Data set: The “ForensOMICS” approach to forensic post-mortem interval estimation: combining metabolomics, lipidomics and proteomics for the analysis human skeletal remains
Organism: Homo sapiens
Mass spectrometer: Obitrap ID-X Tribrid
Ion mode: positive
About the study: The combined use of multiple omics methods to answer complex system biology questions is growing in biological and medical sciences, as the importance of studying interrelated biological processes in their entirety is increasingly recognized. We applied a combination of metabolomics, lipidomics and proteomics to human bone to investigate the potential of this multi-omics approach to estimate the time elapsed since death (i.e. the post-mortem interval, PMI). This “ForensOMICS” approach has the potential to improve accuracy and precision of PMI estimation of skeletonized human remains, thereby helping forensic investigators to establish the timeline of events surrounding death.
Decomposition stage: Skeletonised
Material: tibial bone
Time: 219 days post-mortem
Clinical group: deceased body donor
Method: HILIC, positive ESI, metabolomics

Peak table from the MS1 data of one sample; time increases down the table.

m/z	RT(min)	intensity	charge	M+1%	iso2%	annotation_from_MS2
209.1377	2.03	3.1e5	-	-	-
187.1070	2.03	2.6e5	-	-	-
687.4301	2.04	2.7e6	2	58	-
665.4172	2.04	2.7e6	2	74	-
643.4039	2.04	2.6e6	2	66	-
709.4430	2.04	2.3e6	2	82	-
552.3501	2.04	2.2e6	3	63	-
522.9994	2.04	2.1e6	3	73	-
731.4561	2.04	2.1e6	2	74	-
621.3909	2.04	2.0e6	2	61	-
753.4689	2.04	2.0e6	2	70	-
537.6747	2.04	1.8e6	3	77	-
797.4949	2.04	1.7e6	2	71	-
608.3834	2.04	1.7e6	1	34	-
508.3239	2.04	1.7e6	3	79	-
775.4819	2.04	1.7e6	2	75	-
577.3647	2.04	1.6e6	2	48	-
567.0252	2.04	1.6e6	3	90	-
555.3517	2.04	1.6e6	2	39	-
599.3779	2.04	1.6e6	2	64	-
652.4094	2.04	1.5e6	1	29	-
581.7007	2.04	1.4e6	3	75	-
819.5082	2.04	1.3e6	2	85	-
533.3388	2.04	1.3e6	2	49	-
493.6491	2.04	1.3e6	3	99	-
696.4353	2.04	1.3e6	1	37	-
596.3761	2.04	1.2e6	3	110	-
478.9736	2.04	1.2e6	3	81	-
841.5206	2.04	1.1e6	2	86	-
611.0512	2.04	1.1e6	3	87	-
740.4615	2.04	9.9e5	1	50	-
489.3131	2.04	9.2e5	2	53	-
467.2998	2.04	9.0e5	2	38	-
640.4023	2.04	9.0e5	-	-	-
511.3258	2.04	8.3e5	2	56	-
625.7268	2.04	8.0e5	3	79	-
423.2742	2.04	7.4e5	2	32	-
464.2982	2.04	7.2e5	3	94	-
445.2871	2.04	6.7e5	2	52	-
863.5339	2.04	6.7e5	2	118	-
784.4870	2.04	5.7e5	1	47	-
885.5471	2.04	5.5e5	2	113	-
401.2612	2.04	5.0e5	2	41	-
640.7370	2.04	4.8e5	3	61	-
907.5586	2.04	4.7e5	2	103	-
223.1532	2.04	4.4e5	-	-	-
655.0775	2.04	3.8e5	3	129	-
282.0751	2.04	3.7e5	-	-	-
669.7533	2.04	3.6e5	-	-	-
929.5732	2.04	3.6e5	2	70	-
379.2483	2.04	2.7e5	-	-	-
370.7352	2.04	2.3e5	-	-	-
520.3312	2.05	2.0e6	1	25	5
564.3571	2.05	1.7e6	1	28	-
183.1121	2.05	3.9e5	-	-	-	C9H15N2O2+
229.1539	2.05	2.5e5	-	-	-
431.3105	2.05	2.5e5	-	-	-
494.8105	2.06	1.4e6	-	-	-
471.7946	2.06	7.6e5	-	-	-
126.0545	2.06	7.6e5	-	-	-	C6H8NO2+
453.7841	2.06	4.2e5	-	-	-
492.8150	2.06	3.8e5	-	-	-
184.9849	2.07	3.0e5	-	-	-
476.3053	2.08	2.4e6	1	24	5
432.2794	2.09	3.1e6	1	21	3
388.2537	2.10	3.6e6	1	18	3
371.2271	2.10	5.6e5	1	14	-
393.2091	2.10	4.4e5	1	14	-
437.2347	2.10	2.3e5	-	-	-
349.1826	2.11	5.4e5	1	15	-
344.2272	2.12	2.5e6	1	16	2	C14H34NO8+
327.2004	2.12	1.1e6	1	15	-
283.1743	2.14	1.8e6	1	13	2
300.2008	2.14	9.3e5	1	15	-
305.1562	2.15	4.9e5	1	13	-
239.1481	2.16	3.6e6	1	9	2
261.1300	2.16	7.0e5	1	8	-
243.1331	2.16	3.0e5	1	12	-	C11H19N2O4+
133.0854	2.17	4.6e5	-	-	-
126.0545	2.18	6.5e5	-	-	-	C6H8NO2+
195.1221	2.19	6.4e6	1	9	1
217.1040	2.19	1.4e6	1	8	-
240.1798	2.19	5.5e5	-	-	-
212.1175	2.19	2.7e5	-	-	-
177.1115	2.19	2.3e5	-	-	-
813.5706	2.25	2.5e5	-	-	-
126.0545	2.28	5.4e5	-	-	-	C6H8NO2+
126.0546	2.34	6.3e5	-	-	-	C6H8NO2+
704.5089	2.35	2.4e5	-	-	-
130.1586	2.36	2.3e6	1	10	-
126.0545	2.38	4.7e5	-	-	-	C6H8NO2+
126.0545	2.43	4.5e5	-	-	-	C6H8NO2+
282.0752	2.43	2.5e5	1	23	-	C16H12NO4+
195.1221	2.46	5.4e6	1	9	1
239.1482	2.46	1.5e6	1	11	-
217.1040	2.46	1.3e6	1	9	-
388.2538	2.46	1.1e6	1	20	-
432.2794	2.46	1.0e6	1	20	3
344.2272	2.46	8.1e5	1	16	-
476.3055	2.46	7.9e5	1	22	-
283.1743	2.46	6.1e5	1	14	-
240.1798	2.46	5.5e5	1	11	-
520.3313	2.46	5.4e5	1	30	-
133.0855	2.46	4.6e5	-	-	-
564.3573	2.46	4.2e5	1	23	-
300.2008	2.46	3.7e5	1	11	-
327.2004	2.46	3.4e5	1	17	-
261.1300	2.46	3.2e5	-	-	-
608.3835	2.46	2.7e5	1	29	-
305.1561	2.46	2.6e5	-	-	-
177.1116	2.46	2.3e5	-	-	-
126.0545	2.49	6.6e5	-	-	-	C6H8NO2+
151.0960	2.55	4.9e5	-	-	-
130.1585	2.56	4.3e5	-	-	-
173.0779	2.58	7.0e5	1	8	-
126.0545	2.61	6.9e5	-	-	-	C6H8NO2+
121.0392	2.70	7.5e5	-	-	-
139.0497	2.70	4.1e5	1	8	-
476.3055	2.78	5.0e5	1	17	-
645.4639	2.78	4.9e5	-	-	-
432.2795	2.78	4.8e5	1	25	5
791.5577	2.78	4.2e5	-	-	-
520.3314	2.78	3.9e5	1	22	-
726.5220	2.78	2.7e5	-	-	-
616.4567	2.78	2.6e5	-	-	-
814.0724	2.78	2.4e5	-	-	-
564.3573	2.78	2.4e5	-	-	-
835.5835	2.78	2.3e5	2	79	-
608.3836	2.78	2.3e5	1	19	-
145.0967	2.82	8.0e5	-	-	-
127.1225	2.86	2.9e5	-	-	-
126.0545	2.88	4.9e5	-	-	-	C6H8NO2+
144.9816	2.89	4.3e5	-	-	-
178.1333	3.01	1.0e6	-	-	-	C10H16N3+
126.0545	3.01	5.1e5	-	-	-	C6H8NO2+
358.2064	3.11	2.3e5	1	19	-
188.1275	3.12	3.5e5	1	11	-	C9H18NO3+
118.1222	3.25	2.3e5	-	-	-	C6H16NO+
139.0497	3.29	4.1e5	1	7	-
126.0545	3.53	5.1e5	-	-	-	C6H8NO2+
113.1069	3.71	2.5e5	-	-	-
667.9788	3.72	4.0e5	-	-	-
577.7425	3.72	3.0e5	-	-	-
777.5418	3.72	2.9e5	2	88	-
594.4435	3.72	2.3e5	-	-	-
126.0545	3.73	5.7e5	-	-	-	C6H8NO2+
160.1075	3.91	1.4e6	-	-	-	C6H14N3O2+
102.1022	3.91	3.6e5	-	-	-	C4H12N3+
111.0912	3.91	2.6e5	-	-	-
126.0545	3.93	5.2e5	-	-	-	C6H8NO2+
126.0545	4.09	4.4e5	-	-	-	C6H8NO2+
126.0545	4.19	5.0e5	-	-	-	C6H8NO2+
494.8106	4.25	3.3e5	1	14	-
173.4605	4.38	2.3e5	-	-	-
130.1586	4.42	1.6e6	-	-	-
149.0704	4.42	6.1e5	1	7	-	C8H9N2O+
126.0545	4.45	4.7e5	-	-	-	C6H8NO2+
126.0545	4.77	4.0e5	-	-	-	C6H8NO2+
184.0632	4.85	7.1e5	-	-	-	C5H14NO4S+
621.3908	4.85	2.8e5	-	-	-
904.6898	4.85	2.6e5	-	-	-
173.4601	4.85	2.5e5	-	-	-
548.3916	4.85	2.5e5	-	-	-
160.1327	5.04	1.1e6	1	8	-	C8H18NO2+
268.1031	5.20	4.3e5	-	-	-	C10H14N5O4+
126.0545	5.20	3.9e5	-	-	-	C6H8NO2+
104.1066	5.31	1.4e6	-	-	-
126.0545	5.43	3.6e5	-	-	-	C6H8NO2+
173.4615	5.64	2.8e5	-	-	-
130.0969	5.67	6.1e5	-	-	-
126.0544	5.69	3.4e5	-	-	-	C6H8NO2+
126.0545	5.80	3.8e5	-	-	-	C6H8NO2+
777.5418	5.85	3.0e5	1	43	-
112.0865	5.93	3.0e5	-	-	-
151.0861	5.98	5.8e5	1	9	-	C8H11N2O+
144.9816	5.98	2.8e5	-	-	-
126.0545	5.99	3.6e5	1	9	-	C6H8NO2+
130.0970	6.11	2.3e6	-	-	-	C5H12N3O+
112.0865	6.11	4.1e5	-	-	-	C5H10N3+
145.0967	6.11	3.7e5	-	-	-
126.0545	6.12	3.3e5	-	-	-	C6H8NO2+
667.4767	6.15	6.9e5	-	-	-
130.0970	6.17	2.2e6	-	-	-	C5H12N3O+
130.0970	6.22	8.1e5	-	-	-	C5H12N3O+
637.4662	6.33	1.2e6	2	76	-
747.5317	6.33	8.4e5	2	109	-
549.4142	6.33	6.6e5	2	77	-
476.3054	6.33	6.5e5	1	23	-
520.3311	6.33	5.5e5	1	25	-
733.5159	6.33	5.4e5	2	79	-
687.4301	6.33	4.9e5	2	67	-
643.4039	6.33	4.7e5	2	77	-
557.4114	6.33	4.2e5	2	75	-
621.3910	6.33	4.0e5	2	69	-
344.2271	6.33	3.9e5	1	21	-
775.4822	6.33	3.9e5	2	65	-
753.4693	6.33	3.8e5	2	69	-
537.6745	6.33	3.6e5	3	73	-
599.3780	6.33	3.5e5	2	64	-
552.3501	6.33	3.1e5	3	88	-
596.3760	6.33	3.0e5	3	71	-
513.3855	6.33	3.0e5	2	75	-
548.7263	6.33	2.7e5	-	-	-
577.3648	6.33	2.5e5	2	79	-
326.3770	6.33	2.4e5	1	30	-
491.3728	6.33	2.4e5	-	-	-
130.1585	6.34	1.6e6	-	-	-
659.4794	6.34	1.3e6	2	69	-
615.4531	6.34	1.2e6	2	68	-
681.4921	6.34	1.1e6	2	76	-
593.4401	6.34	1.1e6	2	65	-
703.5053	6.34	1.0e6	2	87	-
725.5185	6.34	9.8e5	2	85	-
571.4270	6.34	9.3e5	2	68	-
388.2536	6.34	6.9e5	-	-	-
645.4637	6.34	6.9e5	2	65	-
432.2793	6.34	6.7e5	1	20	-
601.4376	6.34	6.7e5	2	56	-
769.5444	6.34	6.4e5	2	85	-
689.4895	6.34	5.8e5	2	68	-
527.4011	6.34	5.8e5	2	81	-
623.4505	6.34	5.6e5	2	88	-
579.4246	6.34	5.5e5	2	57	-
665.4172	6.34	5.5e5	2	53	-
791.5574	6.34	5.4e5	2	91	-
667.9784	6.34	5.2e5	-	-	-
709.4432	6.34	5.0e5	2	55	-
813.5702	6.34	4.9e5	2	83	-
508.3241	6.34	4.7e5	3	47	-
145.0966	6.34	4.7e5	1	8	-
711.5029	6.34	4.6e5	2	92	-
755.5290	6.34	4.2e5	2	68	-
535.3984	6.34	4.0e5	2	66	-
505.3884	6.34	3.9e5	2	53	-
731.4564	6.34	3.8e5	2	69	-
478.9734	6.34	3.8e5	-	-	-
564.3571	6.34	3.7e5	1	30	-
493.6491	6.34	3.5e5	3	79	-
567.0254	6.34	3.5e5	3	96	-
608.3833	6.34	3.4e5	1	34	-
522.9994	6.34	3.3e5	3	134	-
835.5834	6.34	3.2e5	2	81	-
581.7009	6.34	3.2e5	1	30	-
778.0431	6.34	2.6e5	-	-	-
611.0511	6.34	2.3e5	-	-	-
652.4096	6.34	2.3e5	-	-	-
797.4953	6.40	3.5e5	2	78	-
582.0353	6.40	2.8e5	3	62	-
572.4302	6.40	2.8e5	-	-	-
146.1170	6.45	1.3e6	1	7	-	C7H16NO2+
151.0861	6.67	3.3e5	-	-	-	C8H11N2O+
173.4601	6.80	2.5e5	-	-	-
130.1585	6.84	1.1e6	-	-	-
126.0545	6.90	3.6e5	-	-	-	C6H8NO2+
494.8105	7.15	3.7e6	1	12	4
471.7944	7.15	2.1e6	1	13	-
453.7841	7.15	1.0e6	1	12	-
427.8133	7.15	7.8e5	-	-	-
410.7871	7.15	7.6e5	-	-	-
492.8152	7.15	6.5e5	1	17	-
303.8827	7.15	5.8e5	-	-	-
470.8105	7.15	5.7e5	1	15	-
512.8208	7.15	5.0e5	1	12	-
489.8053	7.15	4.7e5	-	-	-
428.7974	7.15	4.6e5	-	-	-
521.7710	7.15	4.3e5	-	-	-
570.7109	7.15	4.3e5	1	21	-
469.7991	7.15	3.8e5	-	-	-
412.7825	7.15	2.8e5	-	-	-
429.8089	7.15	2.4e5	-	-	-
130.1585	7.18	7.4e5	-	-	-
116.0814	7.18	2.9e5	-	-	-	C4H10N3O+
145.0966	7.18	2.7e5	1	9	-
145.0966	7.23	2.4e5	-	-	-	C6H13N2O2+
129.1017	7.28	2.5e5	-	-	-	C6H13N2O+
116.0813	7.30	3.8e5	-	-	-	C4H10N3O+
116.0813	7.33	3.7e5	-	-	-	C4H10N3O+
129.1017	7.34	2.8e5	-	-	-
146.0918	7.36	3.1e5	-	-	-	C5H12N3O2+
129.1017	7.39	3.7e5	1	6	-	C6H13N2O+
145.0966	7.39	2.9e5	-	-	-	C6H13N2O2+
126.0545	7.52	2.9e5	1	11	-	C6H8NO2+
130.1586	7.65	6.3e5	-	-	-
118.0857	7.65	3.0e5	1	4	-
550.2490	7.69	4.0e5	1	38	-	C25H36N5O9+
118.0858	7.76	2.9e5	-	-	-
212.1388	7.85	2.5e5	-	-	-	C10H18N3O2+
118.0859	7.91	2.9e5	-	-	-
118.0858	7.97	4.5e5	-	-	-
126.0545	7.97	2.4e5	-	-	-
409.1829	7.99	2.6e5	-	-	-
453.2090	7.99	2.3e5	-	-	-
290.8464	8.07	4.5e5	-	-	-
206.8853	8.07	3.4e5	-	-	-
122.9241	8.09	3.2e5	-	-	-
274.8725	8.09	2.8e5	-	-	-
145.1079	8.10	7.6e5	-	-	-
132.1014	8.22	1.4e6	1	6	-	C6H14NO2+
144.1014	8.25	4.5e6	1	8	-
141.9581	8.27	2.7e5	-	-	-
118.0858	8.32	1.1e8	1	0	-
119.0890	8.32	5.7e6	1	2	-
140.0677	8.32	1.0e6	1	3	-
176.1388	8.32	5.2e5	-	-	-
235.1645	8.33	8.6e5	1	12	-
257.1463	8.33	5.4e5	1	11	-
118.0913	8.36	3.8e5	-	-	-
141.9581	8.48	3.1e5	-	-	-
316.1606	8.48	2.4e5	1	17	-
241.1539	8.48	2.3e5	1	11	-	C12H21N2O3+
162.1120	8.49	2.7e6	1	7	-	C7H16NO3+
157.0967	8.49	9.6e5	1	7	-	C7H13N2O2+
385.1714	8.49	4.9e5	1	17	-
338.1425	8.49	3.4e5	1	13	-
328.1493	8.49	2.6e5	1	13	-	C14H22N3O6+
314.1337	8.49	2.5e5	1	17	-	C13H20N3O6+
132.1015	8.50	3.7e5	1	6	-	C6H14NO2+
187.1071	8.50	2.9e5	1	9	-	C8H15N2O3+
133.1331	8.53	2.6e5	1	10	-	C6H17N2O+
126.0545	8.53	2.3e5	-	-	-	C6H8NO2+
130.1586	8.57	4.3e5	-	-	-
126.0545	8.60	2.3e5	-	-	-	C6H8NO2+
117.1382	8.65	3.1e5	1	6	-
143.0810	8.71	1.4e7	1	6	-	C6H11N2O2+
165.0629	8.77	2.7e5	-	-	-
276.1003	8.81	5.3e5	1	10	4	C10H18N3O4S+
226.9508	8.94	3.0e6	1	3	2
430.9128	8.94	1.5e6	1	7	3
566.8868	8.94	1.0e6	1	9	4
634.8742	8.94	7.5e5	1	9	-
702.8615	8.94	7.1e5	1	11	5
158.9635	8.94	6.9e5	-	-	-
838.8354	8.94	5.8e5	1	15	5
974.8099	8.94	3.2e5	1	18	-
498.9001	8.95	1.1e6	1	9	4
362.9256	8.95	1.1e6	1	6	-
770.8485	8.95	6.7e5	1	13	6
906.8227	8.95	4.2e5	-	-	-
118.0858	9.09	5.3e5	-	-	-
162.1120	9.13	6.2e5	1	6	-	C7H16NO3+
126.0545	9.41	2.3e5	-	-	-
126.0545	9.44	2.7e5	-	-	-
226.9508	9.50	7.0e5	1	3	-
261.1436	9.52	1.2e6	1	14	2	gamma-Glutamylleucine, C11H20N2O5 [M+H]+
118.0858	9.52	3.4e5	-	-	-
130.1586	9.52	2.9e5	-	-	-
126.0545	9.52	2.7e5	-	-	-
143.0810	9.53	4.1e7	1	0	-	C6H11N2O2+
236.1485	9.53	4.9e6	1	10	1	C10H22NO5+
144.0842	9.53	2.7e6	1	2	-
205.1176	9.53	1.0e6	1	8	-	C8H17N2O4+
258.1304	9.53	9.3e5	1	10	-	C10H21NNaO5+
165.0629	9.53	8.0e5	1	7	-
189.1227	9.53	6.9e5	-	-	-	C8H17N2O3+
659.4799	9.53	3.0e5	1	37	-
703.5057	9.53	2.9e5	2	67	-
637.4667	9.53	2.7e5	2	71	-
681.4925	9.53	2.4e5	2	78	-
432.2795	9.53	2.3e5	1	20	-
593.4406	9.53	2.3e5	2	68	-
143.0854	9.56	3.0e5	-	-	-
126.0545	9.56	2.3e5	-	-	-
230.0951	9.71	5.6e5	1	9	5
126.0545	9.71	2.7e5	-	-	-
130.1586	9.73	2.8e5	-	-	-
260.1597	9.75	2.6e5	1	15	-	C11H22N3O4+
118.0858	9.76	3.0e5	-	-	-
118.0858	9.82	3.8e5	-	-	-
244.1284	9.82	2.9e5	1	9	-	C10H18N3O4+
126.0545	9.82	2.8e5	-	-	-
285.1549	9.87	7.7e5	1	13	-	C12H21N4O4+
247.1281	9.92	5.6e5	1	10	-
130.1586	9.93	3.1e5	-	-	-
189.1228	9.96	4.8e5	1	9	-
279.1002	10.02	2.3e5	1	9	-
118.0858	10.06	2.7e5	-	-	-
126.0545	10.08	3.7e5	-	-	-
118.0858	10.12	3.1e5	-	-	-
159.0759	10.16	2.8e7	1	6	1	5-hydroxyectoine, C6H10N2O3 [M+H]+
181.0577	10.16	3.9e6	1	6	1
203.0396	10.17	4.4e5	1	9	-
126.0545	10.21	3.6e5	-	-	-
271.1392	10.23	1.2e6	1	9	-	C11H19N4O4+
175.1072	10.23	5.0e5	-	-	-
301.1497	10.23	4.2e5	1	14	-	C12H21N4O5+
130.1586	10.23	3.7e5	-	-	-
118.0858	10.23	3.1e5	-	-	-
173.0915	10.23	2.6e5	-	-	-	C7H13N2O3+
126.0545	10.28	3.8e5	-	-	-
126.0545	10.32	5.2e5	-	-	-
118.0858	10.32	2.5e5	-	-	-
118.0858	10.42	2.8e5	-	-	-
148.0599	10.53	3.0e5	1	6	-	glutamic acid, C5H9NO4 [M+H]+
118.0858	10.57	2.5e5	-	-	-
118.0858	10.63	2.6e5	-	-	-
286.1388	10.63	2.3e5	-	-	-
258.1092	10.64	7.0e5	1	8	-	C8H21NO6P+
287.1340	10.67	1.2e6	1	15	1	C11H19N4O5+
130.1586	10.67	3.0e5	-	-	-
130.0494	10.68	6.7e5	1	5	-
